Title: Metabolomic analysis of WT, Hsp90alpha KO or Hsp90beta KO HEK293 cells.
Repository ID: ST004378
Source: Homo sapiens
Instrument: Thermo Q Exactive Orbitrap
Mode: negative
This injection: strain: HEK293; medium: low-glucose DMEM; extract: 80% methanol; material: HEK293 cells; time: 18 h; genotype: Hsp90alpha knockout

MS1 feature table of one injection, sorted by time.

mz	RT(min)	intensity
122.025	0.15	1.6e5
122.025	0.38	1.6e5
155.002	0.53	2.6e5
130.061	0.53	3.7e4
122.025	0.60	1.5e5
122.025	0.66	1.5e5
128.030	0.69	3.5e4
130.060	0.75	3.4e4
155.002	0.84	2.5e5
128.030	1.02	3.2e4
155.002	1.29	2.3e5
130.061	1.49	3.5e4
128.030	1.49	3.4e4
266.803	1.51	3.1e4
210.842	1.56	6.7e4
190.879	1.56	3.5e4
192.876	1.60	3.6e4
198.892	1.62	5.4e4
212.839	1.62	3.5e4
132.920	1.64	5.7e4
268.801	1.64	5.2e4
250.835	1.64	4.6e4
248.838	1.64	3.9e4
200.889	1.67	3.2e4
627.526	1.77	1.1e5
655.557	1.79	1.7e5
818.605	1.79	5.6e4
445.353	1.79	3.3e4
393.278	1.82	3.4e5
367.212	1.82	4.3e4
790.574	1.82	3.5e4
156.912	1.84	1.7e5
158.910	1.84	8.2e4
403.306	1.86	2.8e5
365.246	1.86	1.3e5
375.275	1.86	1.2e5
473.218	1.88	3.4e5
311.169	1.88	1.1e5
325.184	1.88	6.4e4
449.174	1.88	4.3e4
119.039	1.88	3.5e4
344.979	1.88	3.2e4
445.200	1.90	9.1e4
235.134	1.90	6.7e4
297.153	1.90	6.7e4
421.155	1.90	6.3e4
329.270	1.90	4.9e4
309.174	1.90	4.4e4
239.060	1.92	1.9e5
327.233	1.92	7.7e4
313.079	1.92	5.9e4
326.988	1.92	3.6e4
240.059	1.92	3.2e4
269.249	1.94	1.0e5
445.187	1.94	8.2e4
294.982	1.94	4.7e4
319.241	1.94	4.4e4
308.998	1.94	3.5e4
298.247	1.94	3.4e4
303.233	1.96	1.8e5
279.233	1.96	1.1e5
301.238	1.96	7.3e4
337.236	1.96	5.6e4
276.991	1.96	5.6e4
291.209	1.96	5.2e4
267.233	1.96	4.7e4
343.285	1.96	3.9e4
447.134	1.96	3.9e4
144.041	1.96	3.6e4
315.254	1.98	8.8e4
211.134	1.98	6.2e4
309.153	1.98	5.1e4
683.592	1.98	4.8e4
223.028	1.98	3.7e4
253.217	2.00	3.8e5
244.985	2.00	6.7e4
130.061	2.00	3.7e4
155.002	2.02	2.2e5
313.239	2.02	3.7e4
119.030	2.02	3.6e4
269.212	2.04	2.7e5
277.181	2.04	1.7e5
297.243	2.04	1.3e5
239.129	2.04	7.4e4
255.251	2.04	4.0e4
168.989	2.04	3.2e4
119.039	2.04	3.2e4
225.062	2.06	6.7e4
165.041	2.08	1.1e5
225.186	2.08	5.8e4
128.040	2.08	3.5e4
277.166	2.10	9.6e4
228.205	2.10	7.1e4
293.176	2.13	1.7e5
226.995	2.13	3.7e4
229.144	2.15	4.4e4
299.202	2.15	4.0e4
193.090	2.19	1.6e5
271.228	2.19	7.3e4
407.229	2.19	4.2e4
119.039	2.19	3.4e4
179.071	2.21	4.3e4
130.060	2.21	3.4e4
199.076	2.23	1.2e5
194.989	2.23	6.5e4
363.203	2.26	8.3e4
289.166	2.26	5.6e4
255.010	2.26	5.2e4
155.002	2.30	2.1e5
393.213	2.30	4.2e4
162.982	2.32	6.1e4
319.176	2.36	4.2e4
349.187	2.39	1.1e5
155.002	2.43	2.0e5
144.045	2.45	4.9e4
305.160	2.48	1.8e5
193.014	2.50	3.2e4
297.134	2.54	3.4e4
335.171	2.54	3.4e4
119.031	2.63	3.3e4
291.145	2.65	1.2e5
261.134	2.65	5.8e4
498.289	2.65	3.5e4
174.056	2.67	5.9e4
202.091	2.67	3.5e4
187.007	2.74	5.8e4
250.835	2.74	3.9e4
190.879	2.74	3.1e4
239.033	2.76	6.1e4
221.118	2.79	2.2e5
155.002	2.83	2.1e5
247.119	2.83	2.0e5
235.120	2.85	1.9e5
265.131	2.85	9.6e4
303.104	2.85	4.5e4
301.107	2.87	1.2e5
242.176	2.87	6.5e4
243.171	2.87	4.1e4
241.073	2.90	2.5e5
188.039	2.92	4.0e4
156.965	2.96	8.4e4
119.039	2.96	3.1e4
200.889	2.99	3.6e4
119.031	3.01	3.7e4
180.926	3.05	4.0e4
356.103	3.14	3.3e5
359.113	3.14	3.3e4
155.002	3.16	2.0e5
296.082	3.16	9.4e4
332.059	3.18	1.4e5
361.120	3.18	5.7e4
342.088	3.18	3.7e4
165.979	3.21	7.6e4
357.107	3.21	5.4e4
358.110	3.21	3.7e4
139.017	3.23	3.2e4
119.030	3.27	3.9e4
169.048	3.29	5.2e4
129.061	3.32	5.2e4
129.060	3.32	4.4e4
211.058	3.34	9.6e4
187.014	3.34	8.5e4
293.055	3.38	2.0e5
168.914	3.41	3.3e4
317.099	3.43	1.5e5
233.041	3.43	4.2e4
320.073	3.43	3.4e4
295.051	3.47	7.1e4
119.030	3.47	3.4e4
165.078	3.49	2.3e5
125.036	3.49	2.1e5
129.051	3.52	5.0e4
129.061	3.56	4.3e4
119.031	3.58	3.7e4
155.002	3.78	2.1e5
119.039	3.80	3.8e4
236.093	3.82	3.3e4
204.043	3.87	4.1e5
250.070	3.87	7.1e4
202.108	3.89	7.5e4
226.025	3.89	5.3e4
168.059	3.89	3.9e4
205.118	3.89	3.8e4
119.031	3.89	3.7e4
168.073	3.89	3.3e4
150.056	3.91	2.9e5
168.074	3.91	3.9e4
119.030	4.11	3.6e4
155.002	4.13	2.1e5
172.098	4.17	5.9e4
166.051	4.22	2.0e5
200.166	4.22	6.1e4
304.176	4.24	6.9e4
119.039	4.26	3.6e4
281.108	4.26	3.3e4
244.155	4.28	4.5e4
197.043	4.28	3.3e4
101.061	4.30	2.8e5
138.056	4.39	5.9e4
211.061	4.39	3.2e4
